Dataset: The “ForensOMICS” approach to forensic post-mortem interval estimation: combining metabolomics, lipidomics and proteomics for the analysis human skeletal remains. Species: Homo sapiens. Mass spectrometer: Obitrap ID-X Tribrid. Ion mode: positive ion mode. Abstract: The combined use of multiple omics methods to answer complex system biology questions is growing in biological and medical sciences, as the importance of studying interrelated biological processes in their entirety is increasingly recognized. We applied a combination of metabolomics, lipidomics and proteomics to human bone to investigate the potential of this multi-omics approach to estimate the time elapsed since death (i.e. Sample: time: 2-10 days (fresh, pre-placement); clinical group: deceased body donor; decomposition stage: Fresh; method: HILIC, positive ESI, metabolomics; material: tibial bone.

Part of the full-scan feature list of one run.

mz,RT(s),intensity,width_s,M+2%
328.197,583,1.5e5,6,-
112.099,583,1.1e5,4,-
310.148,583,1.1e5,5,-
733.516,583,1.0e5,13,-
526.297,583,9.0e4,6,-
329.181,583,9.0e4,5,-
253.126,583,8.5e4,5,-
384.224,583,8.3e4,5,-
580.271,583,7.6e4,5,-
351.163,583,7.5e4,8,-
396.223,585,3.5e5,6,-
122.081,585,2.6e5,5,-
239.111,585,2.3e5,9,-
366.174,585,1.7e5,6,-
418.205,585,1.4e5,6,-
561.274,585,9.9e4,6,-
350.179,586,1.5e5,6,-
336.163,586,1.2e5,6,-
407.201,587,2.0e5,5,-
136.048,587,1.1e5,4,-
534.263,587,9.7e4,5,-
176.040,588,1.6e5,4,-
154.058,588,1.2e5,4,-
312.014,588,7.6e4,4,-
210.084,589,4.4e5,5,-
490.237,589,3.9e5,4,-
188.102,589,3.7e5,5,-
130.159,589,3.3e5,8,-
468.255,589,1.5e5,5,-
323.110,589,1.1e5,4,-
300.166,590,3.2e5,5,-
295.137,590,1.3e5,5,-
404.190,590,8.0e4,5,-
341.181,591,2.8e5,6,-
301.234,591,8.6e4,6,-
126.054,591,2.8e5,4,-
392.190,591,1.5e5,5,-
253.126,591,9.7e4,5,-
370.208,591,9.0e4,9,-
315.165,591,8.1e4,10,-
520.248,591,7.2e4,5,-
126.102,592,1.4e5,6,-
187.050,592,7.9e4,5,-
489.242,593,2.5e5,5,-
467.260,593,2.0e5,5,-
535.259,593,1.3e5,4,-
601.438,593,1.0e5,11,-
314.181,593,7.3e4,4,-
535.398,593,7.3e4,9,-
118.086,594,2.9e5,10,-
239.111,594,1.8e5,4,-
747.531,594,1.5e5,12,-
371.203,594,1.4e5,3,-
441.245,594,7.3e4,7,-
281.121,595,2.5e5,9,-
230.149,595,7.6e4,5,-
126.054,595,2.8e5,4,-
259.139,595,1.6e5,5,-
299.170,596,2.2e5,6,-
174.459,596,1.0e5,8,-
302.181,596,8.8e4,9,-
321.152,598,1.3e5,7,-
198.084,598,9.7e4,6,-
287.218,599,2.8e5,4,-
464.222,599,1.6e5,5,-
398.203,599,1.4e5,6,-
356.192,599,1.3e5,5,-
549.274,599,8.2e4,5,-
226.165,599,7.6e4,5,-
449.211,599,7.6e4,11,-
253.126,599,3.3e5,4,-
393.185,599,2.9e5,4,-
475.226,599,2.4e5,5,-
324.163,599,1.9e5,6,-
322.147,599,1.9e5,5,-
437.211,599,1.8e5,5,-
532.248,599,1.6e5,4,-
231.144,599,1.6e5,4,-
254.110,599,1.4e5,4,-
429.292,599,1.3e5,4,-
378.174,600,2.2e5,4,-
453.245,600,1.8e5,6,-
129.065,600,8.7e4,6,-
340.158,600,8.2e4,4,-
561.237,600,7.4e4,4,-
547.259,600,1.2e5,4,-
315.176,600,1.1e5,4,-
173.462,600,1.1e5,6,-
564.273,600,9.6e4,5,-
324.946,600,8.2e4,8,-
367.988,600,7.2e4,3,-
389.970,600,7.2e4,4,-
126.054,601,3.3e5,5,-
531.252,601,2.8e5,3,-
404.190,601,1.8e5,5,-
352.158,601,1.7e5,3,-
372.187,601,1.7e5,4,-
644.311,601,1.6e5,4,-
463.227,601,1.5e5,4,-
211.116,601,1.5e5,3,-
591.285,601,1.3e5,6,-
520.247,601,1.2e5,4,-
506.232,601,1.2e5,3,-
310.148,601,1.1e5,4,-
461.211,601,8.6e4,4,-
577.269,601,8.3e4,4,-
469.239,601,7.9e4,11,-
382.208,602,3.4e5,7,-
118.086,602,2.7e5,6,-
392.190,602,2.2e5,7,-
509.270,602,1.5e5,5,-
343.208,602,1.4e5,5,-
269.121,602,1.3e5,6,-
301.234,602,1.1e5,5,-
617.300,602,9.4e4,5,-
239.111,602,9.2e4,8,-
560.278,602,7.7e4,4,-
330.176,602,7.6e4,5,-
478.237,602,7.6e4,6,-
394.169,602,7.6e4,3,-
370.208,602,7.5e4,6,-
435.195,602,2.3e5,5,-
413.214,603,1.5e5,5,-
689.332,604,1.0e5,5,-
301.150,604,2.0e5,4,-
251.111,604,2.0e5,5,-
295.137,604,1.9e5,8,-
456.255,604,7.4e4,3,-
126.054,605,3.9e5,4,-
132.065,605,1.2e5,8,-
173.459,606,1.5e5,2,-
384.271,607,1.2e5,5,-
464.222,607,1.2e5,8,-
118.086,608,2.8e5,6,-
260.171,608,9.3e4,6,-
296.132,609,1.3e5,5,-
561.274,609,8.1e4,5,-
230.197,610,1.6e5,5,-
244.128,610,1.5e5,6,-
118.086,611,3.6e5,3,-
126.054,611,4.3e5,6,-
130.159,611,3.5e5,5,-
352.159,611,2.6e5,4,-
703.506,611,2.4e5,16,-
392.190,611,1.6e5,5,-
225.095,611,1.4e5,4,-
393.186,611,1.3e5,5,-
593.942,611,1.3e5,16,-
475.227,611,1.3e5,3,-
792.060,611,1.2e5,3,-
173.460,611,1.0e5,4,-
330.176,611,9.4e4,4,-
453.245,611,9.4e4,6,-
643.405,611,8.9e4,3,-
358.256,611,8.6e4,3,-
660.483,611,7.9e4,22,-
406.206,611,7.4e4,3,-
226.165,611,7.3e4,5,-
130.159,613,3.2e5,6,-
118.086,613,2.9e5,2,-
170.165,613,1.6e5,5,-
510.266,613,1.2e5,6,-
592.280,613,1.0e5,4,-
341.125,614,1.8e5,6,-
173.091,614,3.4e5,5,-
229.118,615,1.4e5,5,-
118.086,615,2.8e5,10,-
343.208,617,1.2e5,5,-
378.174,617,8.5e4,8,-
441.245,618,7.3e4,4,-
748.535,619,9.0e4,3,-
463.227,619,7.5e4,4,-
835.584,619,7.3e4,4,-
281.121,620,3.4e5,5,-
130.159,620,3.1e5,11,-
300.166,620,1.3e5,5,-
241.201,620,1.2e5,4,-
286.139,620,1.0e5,8,-
259.139,620,8.4e4,9,-
164.029,621,1.3e5,7,-
506.232,622,1.2e5,7,-
535.258,624,8.5e4,4,-
546.263,624,1.3e5,5,-
393.185,624,1.3e5,4,-
532.247,624,7.6e4,4,-
307.137,625,2.4e5,5,-
382.256,625,9.7e4,4,-
285.155,626,3.2e5,5,-
118.086,627,2.4e5,5,-
287.218,627,1.5e5,7,-
200.175,628,8.2e4,5,-
225.095,628,1.3e5,5,-
255.106,630,9.0e4,6,-
246.155,630,2.4e5,6,-
356.192,631,2.4e5,5,-
259.139,632,1.8e5,4,-
378.174,632,1.5e5,5,-
416.285,632,7.5e4,11,-
281.121,633,1.6e5,5,-
494.810,634,1.1e5,2,-
471.795,634,7.7e4,2,-
118.086,635,2.6e5,6,-
130.159,637,3.8e5,15,-
125.986,637,2.1e5,50,-
317.192,637,1.6e5,8,-
510.266,637,1.4e5,7,-
770.046,637,1.3e5,7,-
564.357,637,1.2e5,185,-
256.212,637,8.9e4,4,-
557.411,637,8.8e4,46,-
200.150,637,8.7e4,6,-
283.187,639,2.7e5,6,-
378.224,639,8.8e4,5,-
211.079,639,8.6e4,4,-
258.109,640,4.2e5,4,-
281.121,640,2.5e5,4,-
398.203,640,8.3e4,5,-
413.213,640,7.9e4,6,-
130.049,641,1.5e5,3,-
191.040,643,1.4e5,5,-
147.076,643,9.9e4,5,-
344.240,643,9.4e4,9,-
166.053,643,1.0e5,7,-
453.292,643,8.4e4,5,-
364.158,643,8.4e4,5,-
342.176,644,1.7e5,5,-
439.229,644,1.3e5,9,-
130.159,648,4.3e5,24,-
118.086,648,3.3e5,13,-
356.240,648,1.3e5,5,-
379.208,648,7.9e4,4,-
696.435,648,7.3e4,41,-
567.287,650,1.0e5,5,-
202.166,653,3.4e5,5,-
257.196,654,1.0e5,4,-
118.086,656,2.5e5,3,-
338.142,657,1.2e5,4,-
131.129,658,1.5e5,5,-
312.694,658,7.7e4,4,-
285.202,660,1.2e5,5,-
356.240,660,7.5e4,5,-
125.986,661,2.5e5,5,-
186.134,662,1.2e5,5,-
220.150,664,7.8e4,7,-
174.159,667,9.4e4,6,-
118.086,667,3.2e5,11,-
125.986,667,2.5e5,6,-
328.232,667,1.0e5,7,-
401.261,667,7.6e4,14,-
259.187,671,1.8e5,6,-
130.159,675,3.3e5,12,-
118.086,675,2.9e5,7,-
125.986,675,2.9e5,7,-
189.170,682,1.8e5,6,-
169.108,682,7.2e4,5,-
184.985,682,3.5e5,2,-
494.810,682,2.8e5,3,-
125.986,682,2.6e5,7,-
303.883,682,2.3e5,3,-
139.987,682,2.2e5,2,-
471.794,682,2.0e5,3,-
306.891,682,1.5e5,2,-
140.995,682,1.4e5,2,-
143.958,682,1.4e5,2,-
186.980,682,1.3e5,2,-
161.969,682,1.2e5,2,-
470.811,682,8.5e4,3,-
141.983,682,7.3e4,2,-
118.086,684,2.6e5,5,-
125.986,689,2.7e5,5,-
125.986,690,2.8e5,6,-
118.086,696,2.8e5,22,-
125.986,707,3.6e5,20,-
130.159,707,3.5e5,93,-
202.227,707,3.0e5,7,-
220.934,710,1.1e5,68,-
174.134,716,3.4e5,5,-
118.086,718,3.5e5,16,-
284.206,718,8.0e4,5,-
231.156,724,7.5e4,5,-
118.086,747,3.3e5,7,-
144.982,748,4.4e5,234,-
164.920,748,1.3e5,15,-
226.890,748,7.5e4,13,-
118.086,749,3.2e5,2,-
121.966,749,8.8e4,188,-
142.938,750,8.4e4,9,-
184.985,752,1.0e5,9,-
494.810,752,8.9e4,2,-
118.086,754,3.4e5,29,-
381.873,757,1.7e5,7,-
386.829,757,7.3e4,9,-
366.909,758,1.4e5,8,-
252.976,758,1.0e5,6,-
292.941,758,8.3e4,14,-
371.864,760,9.5e4,15,-
142.938,764,1.8e5,23,-
262.887,764,1.7e5,20,-
297.896,764,8.2e4,21,-
382.837,764,7.4e4,13,-
164.920,771,1.1e5,15,-
128.019,776,2.5e5,4,-
110.008,779,3.1e5,8,14
202.996,779,1.2e5,14,-
128.019,780,3.0e5,7,15
118.086,785,1.9e5,4,-
118.086,788,2.1e5,3,-
130.159,789,2.4e5,37,-
118.086,794,2.4e5,7,-
118.086,803,1.9e5,2,-
494.811,804,1.5e5,2,-
471.795,804,1.0e5,2,-
303.883,804,9.9e4,3,-
118.086,812,2.3e5,5,-
303.883,813,8.7e4,2,-
288.921,815,8.2e4,28,-
118.086,816,2.2e5,7,-
102.970,822,8.6e4,22,-
542.819,823,1.2e5,20,-
282.904,825,4.0e5,43,-
344.875,825,3.0e5,15,-
412.862,825,2.1e5,27,-
118.086,825,1.9e5,9,-
385.901,825,1.7e5,15,-
141.958,825,1.7e5,2,-
604.789,825,1.1e5,12,-
129.979,825,1.0e5,25,-
480.849,825,8.3e4,36,-
112.978,825,7.6e4,21,-
474.832,825,2.7e5,15,-
362.885,825,2.0e5,17,-
448.833,830,7.3e4,23,-
130.159,831,1.7e5,7,-
386.863,831,7.3e4,33,-
307.905,831,7.6e4,35,-
118.086,835,1.6e5,5,-
130.158,836,2.1e5,7,-
141.958,837,8.7e4,4,-
130.159,842,2.1e5,5,-
118.086,842,1.8e5,7,-
130.159,849,2.2e5,13,-
118.086,849,2.2e5,9,-
124.086,859,1.4e5,4,-
127.058,861,9.4e4,92,-
118.086,873,1.7e5,4,-
118.086,880,1.9e5,9,-
130.159,880,1.8e5,27,-
144.982,889,3.7e5,29,-
124.087,891,9.3e4,2,-
141.958,893,4.1e5,13,-
113.963,893,9.8e4,13,-
182.984,896,1.3e5,3,-
159.969,896,7.7e4,3,-
